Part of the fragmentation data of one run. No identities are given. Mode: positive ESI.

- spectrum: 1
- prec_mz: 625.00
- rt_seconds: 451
Ion m/z	intensity
84.960	194
149.023	730
201.047	265
207.065	999
215.091	234
229.049	253
265.107	969
279.094	239
286.253	208
298.253	246
300.268	276
413.123	163
415.174	303
429.188	300
437.157	446
503.319	489
505.333	192
555.184	237
569.197	410
593.386	455
609.157	409
617.190	251

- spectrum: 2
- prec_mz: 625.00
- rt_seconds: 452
Ion m/z	intensity
84.960	231
149.023	793
201.046	268
207.065	996
215.091	254
229.049	243
265.108	999
279.094	285
286.253	227
298.253	258
300.268	370
357.170	223
415.173	395
429.188	423
437.157	513
503.318	548
505.332	238
555.185	276
569.197	360
593.388	475
609.158	473
617.189	204

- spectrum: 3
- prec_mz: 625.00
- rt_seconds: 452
Ion m/z	intensity
84.960	256
149.023	748
201.047	286
207.065	999
215.091	219
229.048	272
265.107	910
279.094	266
286.253	232
298.253	260
300.268	433
357.169	213
415.171	372
429.188	439
437.156	612
503.318	550
505.333	220
555.185	285
569.196	225
593.387	384
609.158	480
617.191	199

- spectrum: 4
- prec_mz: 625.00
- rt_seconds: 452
Ion m/z	intensity
84.960	272
91.055	160
149.023	720
201.047	332
207.066	999
229.048	254
240.196	308
265.107	828
279.093	309
286.254	245
298.253	247
300.268	476
397.186	185
415.173	233
429.189	370
437.157	684
503.318	513
505.332	222
555.185	232
569.197	245
593.386	285
609.158	477

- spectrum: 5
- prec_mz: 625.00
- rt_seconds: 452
Ion m/z	intensity
84.960	236
149.023	757
201.047	306
207.065	999
229.048	304
240.196	527
265.107	858
279.094	308
286.253	218
298.254	242
300.268	418
413.123	190
429.130	319
429.188	272
437.157	719
438.161	183
503.318	504
505.333	222
555.184	190
569.197	277
593.388	261
609.157	545

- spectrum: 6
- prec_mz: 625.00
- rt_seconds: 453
Ion m/z	intensity
84.960	258
149.024	818
201.047	295
207.066	999
229.048	319
240.196	564
265.107	750
279.094	316
281.115	310
286.253	197
298.253	223
300.269	423
312.270	185
413.124	232
429.132	552
437.158	691
503.319	393
505.334	208
569.199	293
609.158	695
610.161	174
611.172	181

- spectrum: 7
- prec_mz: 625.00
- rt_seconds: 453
Ion m/z	intensity
84.960	238
149.024	828
201.046	233
207.065	999
229.048	379
240.196	478
265.107	873
279.094	251
281.115	442
286.253	224
298.253	237
300.269	371
312.270	224
327.178	210
413.122	306
429.131	736
437.158	801
503.318	375
569.197	437
609.158	966
610.162	252
611.172	236

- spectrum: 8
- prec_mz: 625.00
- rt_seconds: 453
Ion m/z	intensity
84.960	210
149.024	777
201.046	241
207.065	960
229.048	390
240.196	254
265.107	789
279.093	228
281.115	459
288.268	221
298.253	202
300.269	363
413.122	355
429.131	843
430.134	184
437.157	685
503.319	306
505.334	180
569.198	621
609.158	999
610.160	263
611.171	197

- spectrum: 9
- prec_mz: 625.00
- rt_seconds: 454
Ion m/z	intensity
84.960	188
149.024	717
201.047	233
207.065	893
229.048	350
265.108	757
279.094	238
281.115	417
288.269	216
298.254	193
300.270	327
399.201	231
413.124	304
429.131	809
437.157	605
503.319	219
515.133	212
569.200	725
570.206	186
609.158	999
610.163	289
611.171	184

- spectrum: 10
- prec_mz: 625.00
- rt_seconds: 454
Ion m/z	intensity
84.960	211
149.023	682
201.047	215
207.065	881
229.047	326
265.107	756
279.093	214
281.115	397
288.268	191
298.253	173
300.269	340
399.198	314
413.123	344
429.131	768
430.134	164
437.157	562
515.131	190
569.198	807
570.202	218
609.157	999
610.160	269
611.171	190

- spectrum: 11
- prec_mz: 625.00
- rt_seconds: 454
Ion m/z	intensity
84.960	189
149.024	679
201.047	218
207.065	903
229.048	333
265.108	775
279.094	235
281.115	278
298.254	174
300.269	348
339.122	149
399.199	432
413.123	295
429.131	533
437.157	461
503.319	147
507.163	149
569.199	742
570.203	168
609.158	999
610.162	266
611.170	143

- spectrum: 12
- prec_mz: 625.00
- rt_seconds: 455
Ion m/z	intensity
84.960	183
149.024	644
201.047	226
207.065	829
229.047	283
236.144	171
265.107	811
279.093	211
281.115	153
286.253	134
298.253	170
300.269	353
339.123	190
399.199	381
413.123	314
429.131	343
437.157	466
539.152	226
555.180	133
569.198	528
609.157	999
610.163	296

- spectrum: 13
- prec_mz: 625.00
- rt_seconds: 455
Ion m/z	intensity
84.960	192
149.023	639
201.046	225
207.066	879
229.048	280
236.143	227
265.107	824
279.094	216
295.131	153
300.269	419
312.270	168
339.122	217
399.199	326
413.123	325
429.131	175
437.158	506
453.116	169
477.153	188
539.153	297
569.199	408
609.157	999
610.161	279

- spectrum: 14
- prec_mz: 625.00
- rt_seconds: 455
Ion m/z	intensity
84.960	203
149.023	608
201.046	224
207.065	866
229.048	285
236.144	283
265.107	836
279.094	217
298.253	164
300.268	518
312.269	160
339.123	169
399.200	198
413.124	343
437.158	542
453.117	197
477.153	289
539.153	321
569.199	274
601.133	178
609.158	999
610.161	270

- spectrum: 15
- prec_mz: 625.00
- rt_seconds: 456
Ion m/z	intensity
84.960	196
91.055	153
149.023	668
201.047	241
207.065	992
229.047	305
236.144	336
265.107	884
279.094	202
298.253	174
300.268	575
312.268	178
329.137	232
413.123	367
437.159	626
453.115	224
477.151	353
539.152	271
569.198	220
601.130	235
609.157	999
610.161	253

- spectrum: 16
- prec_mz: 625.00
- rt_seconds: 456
Ion m/z	intensity
84.960	215
91.054	172
149.023	726
201.047	223
207.065	999
229.047	333
236.143	286
265.107	925
279.094	254
298.254	169
300.269	548
329.136	226
409.183	177
413.123	394
437.160	559
453.116	242
477.152	421
539.152	202
569.199	200
601.131	262
609.158	986
610.162	256

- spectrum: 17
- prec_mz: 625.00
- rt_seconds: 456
Ion m/z	intensity
84.960	196
91.054	170
149.024	699
201.047	262
207.066	999
229.048	326
236.143	212
265.107	909
279.093	289
300.269	461
312.269	173
329.136	168
409.182	195
413.124	386
437.160	579
453.116	231
477.152	343
539.152	177
569.199	199
601.131	271
609.158	898
610.162	225

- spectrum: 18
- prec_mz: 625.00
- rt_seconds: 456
Ion m/z	intensity
84.960	200
91.055	164
149.024	684
201.047	219
207.065	999
229.047	313
236.144	170
265.107	908
279.093	231
298.253	153
300.269	423
312.268	183
409.183	223
413.123	362
437.159	577
453.115	224
477.152	246
539.153	145
569.197	245
601.131	258
609.158	823
610.160	201

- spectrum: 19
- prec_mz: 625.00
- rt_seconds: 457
Ion m/z	intensity
84.960	210
91.054	179
149.023	713
201.048	257
207.066	999
229.047	297
265.107	963
279.094	293
298.253	168
300.269	387
312.269	191
351.208	192
397.186	229
409.184	220
413.123	337
437.158	605
453.115	211
477.153	175
569.198	353
601.132	202
609.158	788
610.163	220

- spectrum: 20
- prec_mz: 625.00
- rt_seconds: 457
Ion m/z	intensity
84.959	218
91.055	184
145.101	172
149.024	730
201.047	281
207.065	999
229.048	262
265.107	939
279.094	290
298.254	177
300.268	353
312.268	200
351.206	344
397.183	346
409.183	188
413.123	310
437.158	710
453.115	168
569.199	435
609.157	737
610.163	194
611.174	175

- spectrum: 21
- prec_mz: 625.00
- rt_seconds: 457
Ion m/z	intensity
84.960	231
91.055	187
149.023	672
201.047	309
207.066	999
229.048	224
265.107	982
279.093	270
298.253	176
300.269	365
312.268	198
351.205	573
397.184	521
409.184	194
413.123	294
437.157	678
453.118	167
509.142	217
539.154	185
569.197	517
609.158	668
611.172	310

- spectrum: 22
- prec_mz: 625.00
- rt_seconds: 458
Ion m/z	intensity
84.960	234
91.055	182
149.023	621
189.056	147
201.047	234
207.065	926
229.049	195
265.107	999
279.094	237
298.253	158
300.269	352
312.268	179
351.204	750
397.184	493
413.123	235
437.157	602
453.117	152
509.142	350
569.198	512
609.157	662
610.162	178
611.172	418

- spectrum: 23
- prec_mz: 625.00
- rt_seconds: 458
Ion m/z	intensity
84.960	207
91.055	186
149.023	623
189.054	144
201.047	260
207.066	959
229.048	190
265.107	999
279.094	261
298.253	145
300.269	321
312.269	193
351.204	819
397.185	470
413.123	245
437.156	487
509.142	543
569.197	440
609.158	666
610.159	153
611.173	502
611.303	199

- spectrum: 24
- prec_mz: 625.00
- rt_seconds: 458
Ion m/z	intensity
84.960	230
91.054	173
149.023	644
189.056	183
201.046	242
207.065	999
229.048	200
265.107	993
266.190	199
279.093	255
300.268	335
312.269	219
351.204	731
397.184	409
413.125	242
437.157	460
509.142	722
569.198	400
609.158	734
610.160	198
611.173	534
611.302	302

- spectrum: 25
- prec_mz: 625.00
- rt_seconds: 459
Ion m/z	intensity
84.960	205
91.055	174
149.023	657
189.056	170
201.047	249
207.066	999
229.048	268
265.107	971
266.191	256
279.094	268
300.268	337
312.269	183
351.205	530
397.185	357
413.123	256
437.157	345
509.142	698
569.197	303
609.158	791
610.161	228
611.172	465
611.303	289

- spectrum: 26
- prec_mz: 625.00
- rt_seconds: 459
Ion m/z	intensity
84.960	224
91.055	168
149.023	692
201.047	286
207.065	999
229.050	427
265.107	886
266.190	313
279.094	277
300.269	370
312.270	185
351.205	337
397.185	326
413.124	361
437.156	217
461.143	181
509.142	583
569.197	246
609.158	868
610.162	230
611.172	420
611.302	269

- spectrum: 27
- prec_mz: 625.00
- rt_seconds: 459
Ion m/z	intensity
84.960	206
149.024	647
189.057	164
201.047	215
207.066	999
229.051	595
265.107	799
266.191	288
279.093	240
300.268	347
312.269	174
351.206	174
397.184	349
413.123	491
421.149	152
461.142	169
509.141	373
569.195	214
609.158	928
610.162	235
611.173	370
611.303	159

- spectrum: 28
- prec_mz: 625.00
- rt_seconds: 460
Ion m/z	intensity
84.960	186
149.023	640
151.075	231
189.056	162
201.047	228
207.066	999
229.052	813
265.108	669
266.191	263
279.094	238
300.268	330
312.270	178
355.082	174
397.184	327
413.123	663
421.151	168
461.141	204
509.143	178
569.193	207
609.158	880
610.162	246
611.173	350

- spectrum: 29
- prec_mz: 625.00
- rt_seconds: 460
Ion m/z	intensity
84.960	190
149.023	647
151.076	283
201.047	196
207.066	977
229.052	990
265.108	660
266.192	207
279.094	209
300.268	343
355.082	206
383.149	196
397.185	378
413.123	846
421.151	212
435.107	190
453.185	188
461.143	235
569.193	223
609.158	999
610.162	275
611.172	373

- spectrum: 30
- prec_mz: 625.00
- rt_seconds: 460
Ion m/z	intensity
84.960	155
149.023	582
151.075	261
201.046	190
207.065	869
229.053	999
265.107	574
266.191	160
279.094	195
300.269	287
355.081	198
383.148	172
397.184	374
413.123	764
414.126	165
421.150	175
435.106	195
461.141	219
569.191	179
609.158	909
610.162	254
611.172	290

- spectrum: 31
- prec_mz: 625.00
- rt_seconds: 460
Ion m/z	intensity
84.960	172
149.023	679
151.076	218
189.056	169
201.047	212
207.065	945
229.052	999
265.108	581
279.093	201
300.268	288
355.081	212
397.184	440
413.123	871
414.126	179
421.150	220
429.130	220
435.107	234
461.140	244
569.196	252
609.157	986
610.160	274
611.171	297

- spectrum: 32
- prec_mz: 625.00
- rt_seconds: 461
Ion m/z	intensity
84.960	179
149.023	668
201.047	176
207.065	913
229.052	999
265.107	555
279.094	204
281.114	176
300.268	267
329.136	255
355.081	225
397.184	479
413.123	857
414.127	173
421.150	229
429.130	364
435.107	223
461.141	242
569.196	306
609.157	961
610.161	264
611.171	272

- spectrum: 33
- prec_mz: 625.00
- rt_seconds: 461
Ion m/z	intensity
105.034	318
149.023	647
201.046	215
207.065	895
229.053	999
265.107	514
279.093	201
281.114	188
300.268	276
329.136	873
355.081	201
397.184	453
413.123	814
421.149	177
429.130	396
435.106	209
461.141	202
509.142	208
569.197	418
609.157	795
610.161	217
611.170	201

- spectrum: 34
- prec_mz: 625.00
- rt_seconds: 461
Ion m/z	intensity
77.039	73
84.960	74
105.034	260
149.023	267
201.046	78
207.065	356
229.053	340
265.107	218
279.093	73
281.116	81
300.269	119
329.135	999
330.139	176
355.081	87
397.184	175
413.122	308
429.130	140
435.105	73
461.142	76
509.142	84
569.198	240
609.157	297

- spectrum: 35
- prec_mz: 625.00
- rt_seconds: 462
Ion m/z	intensity
77.039	64
91.054	38
105.034	247
115.054	47
128.062	42
141.069	48
149.023	118
154.077	39
169.101	47
207.065	163
229.053	146
265.107	92
300.268	52
329.136	999
330.139	189
372.244	60
397.184	66
399.198	46
413.122	132
429.130	46
569.197	107
609.157	117

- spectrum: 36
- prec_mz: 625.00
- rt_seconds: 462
Ion m/z	intensity
77.039	70
91.055	35
105.034	258
115.054	44
128.062	43
141.070	54
149.023	72
153.069	35
154.077	46
169.101	51
173.057	35
207.065	95
229.053	80
265.107	55
323.146	39
329.136	999
329.320	35
330.139	203
372.243	52
413.123	71
569.199	53
609.156	61

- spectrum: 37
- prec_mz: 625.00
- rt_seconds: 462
Ion m/z	intensity
77.039	78
91.054	37
105.034	298
115.054	47
128.062	55
141.070	69
149.023	57
153.069	47
154.077	59
169.101	61
173.058	43
207.065	77
215.106	38
229.053	56
265.107	45
323.146	60
329.136	999
329.320	41
330.139	224
372.244	47
413.123	51
609.158	42

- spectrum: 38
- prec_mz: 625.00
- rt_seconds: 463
Ion m/z	intensity
77.039	92
91.054	43
105.034	325
115.054	56
128.062	64
129.069	40
141.070	79
149.023	55
152.062	41
153.069	60
154.077	77
169.101	71
173.058	55
207.065	79
215.106	44
229.052	44
265.107	49
323.147	104
329.137	999
329.320	46
330.139	246
413.123	43

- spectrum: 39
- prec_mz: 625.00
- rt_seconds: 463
Ion m/z	intensity
77.039	96
91.054	46
105.034	348
115.054	59
128.062	80
129.069	43
141.070	94
143.086	43
149.023	56
152.062	52
153.069	70
154.077	82
169.101	75
173.057	53
207.065	90
215.106	45
229.053	42
265.107	59
323.146	152
329.137	999
329.319	47
330.139	252

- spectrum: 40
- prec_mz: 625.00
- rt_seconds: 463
Ion m/z	intensity
77.039	99
91.054	54
105.034	361
115.054	66
128.062	79
129.069	46
141.070	102
143.085	41
149.023	63
152.062	55
153.069	72
154.077	95
169.101	83
173.057	61
207.065	103
215.106	48
265.107	73
323.146	220
329.137	999
329.319	48
330.139	249
413.123	39

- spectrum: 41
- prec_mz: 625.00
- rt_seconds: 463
Ion m/z	intensity
77.039	103
91.054	57
105.034	362
115.054	71
128.062	78
129.069	47
141.070	107
143.085	44
149.023	71
152.062	56
153.070	79
154.077	94
169.101	85
173.057	62
207.065	129
215.106	46
265.107	92
323.146	282
329.136	999
329.319	45
330.139	236
453.116	48

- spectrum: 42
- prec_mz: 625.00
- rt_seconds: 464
Ion m/z	intensity
77.039	97
91.054	63
105.034	333
115.054	68
128.062	82
141.070	110
149.023	89
152.062	56
153.069	76
154.077	95
169.101	84
173.057	60
207.065	161
215.106	46
265.107	121
323.146	354
324.149	56
329.136	999
330.139	230
399.199	49
413.122	48
453.115	63

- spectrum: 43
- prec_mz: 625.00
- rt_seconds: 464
Ion m/z	intensity
77.039	93
91.054	65
105.034	325
115.054	64
128.062	76
141.070	103
149.024	110
152.062	51
153.069	72
154.077	94
169.101	84
173.057	55
207.066	199
265.107	152
323.146	408
324.149	62
329.136	999
330.139	204
399.199	81
413.123	58
453.115	86
511.156	51

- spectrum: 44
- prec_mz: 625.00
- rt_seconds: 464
Ion m/z	intensity
77.039	84
91.054	66
105.034	294
115.054	63
128.062	74
141.070	94
149.024	136
153.070	64
154.077	83
169.101	80
207.065	252
265.107	190
323.146	421
324.150	63
329.136	999
330.139	188
399.199	146
413.123	66
435.106	66
453.115	111
511.156	70
617.184	70

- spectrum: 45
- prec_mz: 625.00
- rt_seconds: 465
Ion m/z	intensity
77.039	87
91.054	69
105.034	287
115.054	68
128.062	66
141.070	92
149.023	172
154.077	78
169.101	79
207.065	344
229.052	72
265.107	268
323.146	425
329.136	999
330.139	165
399.199	260
413.123	88
435.105	86
453.116	156
511.157	101
569.199	140
617.184	127

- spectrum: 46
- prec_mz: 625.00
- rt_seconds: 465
Ion m/z	intensity
77.039	79
91.054	81
105.034	295
128.062	81
141.070	94
149.023	271
169.102	80
207.065	521
229.053	104
265.107	417
323.147	432
329.136	999
330.139	171
399.199	461
400.203	83
413.123	135
435.105	130
453.115	214
511.158	152
569.199	328
570.202	84
617.184	251

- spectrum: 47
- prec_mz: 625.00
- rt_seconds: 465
Ion m/z	intensity
105.034	291
141.070	112
149.023	477
207.065	947
229.051	156
265.107	734
300.268	142
305.100	117
313.143	176
323.146	413
329.136	999
330.139	162
399.199	773
400.202	143
413.123	200
435.105	231
453.115	379
511.157	257
569.199	736
570.202	201
617.184	541
618.187	154

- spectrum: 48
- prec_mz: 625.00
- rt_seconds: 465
Ion m/z	intensity
105.033	170
149.023	508
201.047	117
207.065	999
229.050	130
265.107	801
279.093	120
300.268	147
313.141	267
323.146	223
329.136	548
399.199	659
400.203	119
413.123	194
435.105	260
453.115	385
511.156	282
523.159	122
569.198	899
570.202	231
617.184	690
618.188	181

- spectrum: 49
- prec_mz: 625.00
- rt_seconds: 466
Ion m/z	intensity
84.960	122
149.023	528
201.046	131
207.065	999
219.174	216
265.107	836
279.094	131
300.269	152
302.305	624
313.141	440
329.136	180
399.199	376
413.123	148
429.189	115
435.106	213
453.116	364
511.157	279
523.157	160
569.199	911
570.202	232
617.184	868
618.188	235

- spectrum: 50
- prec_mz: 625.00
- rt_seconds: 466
Ion m/z	intensity
149.023	538
201.047	160
207.065	999
215.091	157
219.174	218
265.107	837
279.093	148
300.268	179
302.305	957
303.308	177
313.141	500
329.136	152
399.199	278
429.188	178
435.105	188
453.115	387
511.157	264
523.157	169
569.198	867
570.202	241
617.184	910
618.188	235

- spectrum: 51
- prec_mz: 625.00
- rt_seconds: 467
Ion m/z	intensity
149.023	483
201.047	149
207.065	909
215.091	219
219.174	153
265.107	759
279.093	142
300.267	166
302.305	999
303.309	186
313.141	440
323.147	238
329.136	240
399.198	214
429.189	147
453.116	373
511.156	200
523.157	145
569.198	673
570.203	184
617.184	891
618.187	240

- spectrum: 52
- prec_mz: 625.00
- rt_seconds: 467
Ion m/z	intensity
77.039	182
84.960	398
91.054	253
105.033	226
149.023	469
201.047	139
207.066	944
215.092	354
265.108	875
279.094	165
300.269	213
302.306	999
303.309	150
313.142	527
323.147	552
329.137	603
399.200	180
453.117	468
511.158	156
569.201	543
617.186	913
618.189	224

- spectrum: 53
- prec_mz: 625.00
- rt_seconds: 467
Ion m/z	intensity
91.054	173
105.034	223
149.024	586
155.086	173
201.047	184
207.065	959
215.091	487
265.107	999
279.094	159
300.269	200
302.304	614
313.142	381
323.146	704
329.136	979
330.139	162
413.123	165
421.150	155
453.115	588
511.158	175
569.198	500
617.183	937
618.187	252

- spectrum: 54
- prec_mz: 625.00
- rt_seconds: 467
Ion m/z	intensity
91.055	121
105.034	215
115.055	115
128.062	109
129.069	125
149.023	369
155.085	177
201.047	121
207.065	606
215.092	374
265.107	632
300.269	124
302.305	185
313.143	171
323.147	540
329.136	999
330.140	166
413.125	130
453.115	462
569.198	264
617.184	495
618.188	137

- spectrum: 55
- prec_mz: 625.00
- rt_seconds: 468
Ion m/z	intensity
91.055	85
105.034	199
115.054	110
128.062	103
129.068	114
149.023	319
153.070	103
155.085	190
207.065	478
215.092	313
258.279	105
265.107	513
300.268	89
323.146	379
329.136	999
330.139	178
413.123	144
453.115	418
569.197	200
601.131	163
609.157	120
617.184	330

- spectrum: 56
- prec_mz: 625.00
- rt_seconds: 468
Ion m/z	intensity
105.034	190
115.054	95
128.062	98
129.069	117
149.023	271
153.069	98
155.085	193
207.065	403
215.092	287
258.279	119
265.107	443
323.147	295
329.136	999
330.139	185
355.081	84
399.198	87
413.123	164
453.115	387
569.196	170
601.130	214
609.157	128
617.183	202

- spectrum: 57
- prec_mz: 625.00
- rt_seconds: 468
Ion m/z	intensity
105.034	204
128.062	103
129.069	116
149.023	303
153.069	98
155.085	203
207.065	401
215.091	336
258.279	132
265.107	465
297.039	93
323.146	228
329.136	999
330.139	184
355.081	125
413.122	218
453.115	413
569.195	191
601.131	349
602.133	96
609.156	169
617.183	155

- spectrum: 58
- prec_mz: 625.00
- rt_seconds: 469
Ion m/z	intensity
105.034	207
129.069	133
149.023	436
155.085	216
207.065	543
215.091	486
229.048	128
265.107	615
289.114	173
297.039	155
323.146	188
329.135	999
330.138	169
355.081	203
413.122	342
421.148	135
453.115	558
569.194	247
601.130	635
602.134	203
609.157	225
617.183	157

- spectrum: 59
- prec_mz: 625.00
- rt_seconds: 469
Ion m/z	intensity
105.034	181
149.023	540
155.085	174
189.055	162
207.065	667
215.091	630
229.047	179
265.107	753
289.114	255
295.132	148
297.040	236
329.136	811
330.139	136
355.081	292
413.122	499
421.149	170
453.115	707
454.118	137
569.196	271
601.131	999
602.134	304
609.158	232

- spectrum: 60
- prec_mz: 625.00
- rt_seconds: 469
Ion m/z	intensity
105.033	99
149.023	489
189.055	145
207.065	549
215.091	543
229.047	164
265.107	616
266.111	88
289.114	219
295.131	129
297.039	205
329.136	417
355.081	264
413.123	493
414.126	103
421.148	151
453.115	571
454.118	133
569.195	201
601.130	999
602.134	302
609.157	165

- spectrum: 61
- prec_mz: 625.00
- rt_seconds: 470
Ion m/z	intensity
149.023	487
189.055	143
207.065	535
215.091	535
229.047	164
265.107	596
266.111	94
289.114	215
295.131	125
297.039	202
329.136	211
355.080	257
413.122	469
414.125	105
421.149	150
453.115	571
454.117	120
569.195	166
601.130	999
602.134	304
609.157	134
623.112	91

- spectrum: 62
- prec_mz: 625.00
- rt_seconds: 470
Ion m/z	intensity
149.023	510
189.055	145
207.065	581
215.091	595
229.047	160
265.107	671
289.114	241
295.131	135
297.039	200
329.136	121
355.081	265
413.123	471
414.126	110
421.148	161
453.114	581
454.118	127
569.194	155
573.173	98
601.130	999
602.134	311
609.157	166
623.112	94

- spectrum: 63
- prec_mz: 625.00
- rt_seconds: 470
Ion m/z	intensity
149.023	592
189.055	147
207.065	699
215.091	755
229.047	166
265.107	839
266.110	121
289.115	303
295.131	166
297.039	196
329.136	100
355.080	266
413.122	496
414.126	111
421.149	195
453.115	703
454.118	142
569.194	204
573.172	177
601.130	999
602.134	315
609.157	248

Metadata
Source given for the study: cover crops
Setting: hydroponic
Method: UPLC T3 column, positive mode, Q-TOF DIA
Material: root exudate
Title: CoverCrop RootExudates LCMS/MS DIA
